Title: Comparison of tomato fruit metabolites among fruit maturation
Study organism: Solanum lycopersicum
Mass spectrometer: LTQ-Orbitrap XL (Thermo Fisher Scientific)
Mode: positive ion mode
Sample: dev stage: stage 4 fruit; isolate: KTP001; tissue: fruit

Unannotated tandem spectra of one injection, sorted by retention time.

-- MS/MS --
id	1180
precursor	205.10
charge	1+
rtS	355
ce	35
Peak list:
[188.91, 999]

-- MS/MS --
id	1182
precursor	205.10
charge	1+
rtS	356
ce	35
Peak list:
[188.01, 999]

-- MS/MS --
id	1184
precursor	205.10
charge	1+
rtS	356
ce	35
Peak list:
[188.87, 999]

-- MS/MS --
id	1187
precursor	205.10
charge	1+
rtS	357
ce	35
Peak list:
[187.97, 999]

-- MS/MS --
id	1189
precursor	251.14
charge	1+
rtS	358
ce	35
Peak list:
[251.03, 346],
[234.01, 999],
[192.07, 22],
[191.33, 10],
[162.90, 56],
[114.95, 33],
[113.88, 35],
[88.84, 147],
[71.90, 45]

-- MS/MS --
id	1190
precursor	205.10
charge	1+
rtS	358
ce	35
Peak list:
[188.90, 999]

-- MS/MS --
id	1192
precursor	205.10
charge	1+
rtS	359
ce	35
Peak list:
[187.91, 999]

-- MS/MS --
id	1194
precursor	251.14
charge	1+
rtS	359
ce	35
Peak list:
[251.02, 335],
[233.97, 999],
[192.04, 27],
[162.98, 49],
[114.95, 34],
[113.93, 35],
[88.92, 161],
[71.88, 47]

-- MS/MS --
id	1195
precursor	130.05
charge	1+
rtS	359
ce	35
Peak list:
[129.81, 999],
[112.90, 6],
[112.01, 10],
[101.95, 7],
[83.80, 282]

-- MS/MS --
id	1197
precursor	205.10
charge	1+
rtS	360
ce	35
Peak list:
[187.91, 999]

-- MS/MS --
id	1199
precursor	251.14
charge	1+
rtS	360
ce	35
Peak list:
[251.03, 380],
[234.00, 999],
[209.05, 11],
[191.98, 31],
[163.01, 50],
[115.02, 32],
[113.89, 37],
[88.95, 150],
[71.85, 49]

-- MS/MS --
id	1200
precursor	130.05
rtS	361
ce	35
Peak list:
[129.88, 999],
[111.85, 9],
[109.94, 6],
[101.92, 9],
[83.81, 275]

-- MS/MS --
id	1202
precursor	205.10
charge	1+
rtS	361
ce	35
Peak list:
[187.92, 999]

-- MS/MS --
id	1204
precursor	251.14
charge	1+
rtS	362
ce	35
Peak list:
[251.04, 389],
[234.02, 999],
[232.95, 22],
[192.02, 23],
[162.89, 50],
[114.97, 36],
[113.90, 35],
[88.85, 157],
[71.78, 49]

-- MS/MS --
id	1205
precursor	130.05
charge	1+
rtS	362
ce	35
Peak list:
[129.84, 999],
[112.87, 5],
[111.87, 8],
[83.82, 308]

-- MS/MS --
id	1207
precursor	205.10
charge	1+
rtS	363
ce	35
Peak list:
[187.96, 999]

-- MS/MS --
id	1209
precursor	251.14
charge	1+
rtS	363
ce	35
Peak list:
[251.01, 373],
[234.02, 999],
[233.07, 32],
[192.10, 24],
[162.88, 60],
[115.03, 30],
[113.98, 43],
[88.87, 164],
[71.89, 49]

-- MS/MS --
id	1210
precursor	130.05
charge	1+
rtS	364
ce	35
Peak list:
[129.83, 999],
[112.96, 5],
[111.85, 9],
[101.93, 8],
[83.79, 283]

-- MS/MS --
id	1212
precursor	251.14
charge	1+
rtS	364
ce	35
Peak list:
[251.03, 364],
[233.97, 999],
[192.04, 29],
[162.89, 56],
[114.98, 30],
[113.90, 34],
[88.89, 155],
[71.83, 45]

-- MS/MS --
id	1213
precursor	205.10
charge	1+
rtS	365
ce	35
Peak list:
[187.96, 999]

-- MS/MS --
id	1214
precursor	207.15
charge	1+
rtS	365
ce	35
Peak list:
[207.04, 110],
[189.97, 999],
[71.83, 21]

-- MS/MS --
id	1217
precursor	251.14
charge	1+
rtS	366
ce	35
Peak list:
[251.06, 360],
[234.02, 999],
[233.09, 28],
[191.99, 28],
[163.03, 56],
[114.88, 35],
[113.88, 37],
[88.84, 160],
[71.89, 47]

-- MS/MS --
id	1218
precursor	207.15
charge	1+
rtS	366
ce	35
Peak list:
[207.04, 114],
[189.97, 999],
[71.86, 18]

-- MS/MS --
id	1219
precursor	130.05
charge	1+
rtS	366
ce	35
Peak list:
[129.87, 999],
[112.92, 5],
[111.91, 10],
[101.94, 9],
[83.83, 297]

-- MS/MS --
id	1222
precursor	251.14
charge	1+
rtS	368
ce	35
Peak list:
[251.03, 341],
[234.01, 999],
[192.00, 27],
[162.90, 61],
[114.95, 33],
[113.90, 34],
[88.87, 151],
[71.86, 42]

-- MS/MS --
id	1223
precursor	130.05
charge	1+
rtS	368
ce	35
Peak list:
[129.85, 999],
[111.84, 13],
[101.88, 11],
[83.78, 285]

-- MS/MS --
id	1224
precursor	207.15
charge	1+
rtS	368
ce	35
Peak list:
[207.03, 113],
[189.99, 999],
[71.89, 20]

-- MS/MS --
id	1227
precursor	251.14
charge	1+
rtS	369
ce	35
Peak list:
[251.07, 387],
[234.00, 999],
[192.12, 23],
[163.02, 51],
[114.99, 36],
[113.84, 41],
[88.87, 152],
[71.80, 56]

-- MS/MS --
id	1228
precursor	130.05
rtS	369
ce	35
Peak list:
[129.84, 999],
[112.98, 8],
[111.91, 12],
[102.01, 10],
[83.78, 280]

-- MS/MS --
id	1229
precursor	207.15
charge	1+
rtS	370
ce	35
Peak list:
[206.97, 131],
[189.93, 999],
[71.81, 22]

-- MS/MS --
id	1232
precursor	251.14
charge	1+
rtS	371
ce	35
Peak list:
[251.01, 365],
[234.00, 999],
[191.95, 27],
[162.88, 60],
[114.94, 27],
[113.90, 39],
[88.94, 155],
[71.86, 53]

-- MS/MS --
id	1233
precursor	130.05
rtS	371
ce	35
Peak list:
[129.87, 999],
[113.00, 6],
[111.88, 10],
[101.94, 11],
[83.81, 295]

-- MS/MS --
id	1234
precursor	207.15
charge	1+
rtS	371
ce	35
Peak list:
[207.00, 129],
[189.95, 999],
[71.82, 19]

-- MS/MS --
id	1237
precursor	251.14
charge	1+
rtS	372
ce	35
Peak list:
[251.01, 391],
[234.00, 999],
[192.09, 26],
[162.96, 69],
[114.97, 36],
[113.88, 36],
[88.84, 138],
[71.87, 44]

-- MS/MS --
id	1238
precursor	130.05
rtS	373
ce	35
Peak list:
[129.81, 999],
[112.91, 6],
[111.95, 10],
[101.95, 9],
[83.81, 295]

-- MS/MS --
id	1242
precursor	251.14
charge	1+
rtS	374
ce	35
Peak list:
[251.04, 350],
[234.01, 999],
[191.99, 27],
[162.93, 57],
[114.94, 31],
[113.89, 38],
[88.88, 159],
[71.83, 50]

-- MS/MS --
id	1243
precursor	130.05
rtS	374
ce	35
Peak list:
[129.83, 999],
[112.91, 6],
[111.92, 9],
[101.92, 7],
[83.80, 271]

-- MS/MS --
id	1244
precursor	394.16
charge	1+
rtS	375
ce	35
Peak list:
[376.01, 22],
[319.10, 63],
[265.01, 999],
[248.00, 269],
[161.85, 40]

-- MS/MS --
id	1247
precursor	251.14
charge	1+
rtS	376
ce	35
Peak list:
[251.04, 378],
[233.99, 999],
[192.04, 22],
[163.01, 53],
[114.91, 31],
[114.00, 37],
[88.85, 158],
[71.91, 51]

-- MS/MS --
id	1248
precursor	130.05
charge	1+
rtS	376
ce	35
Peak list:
[129.83, 999],
[112.97, 5],
[111.91, 10],
[83.79, 297]
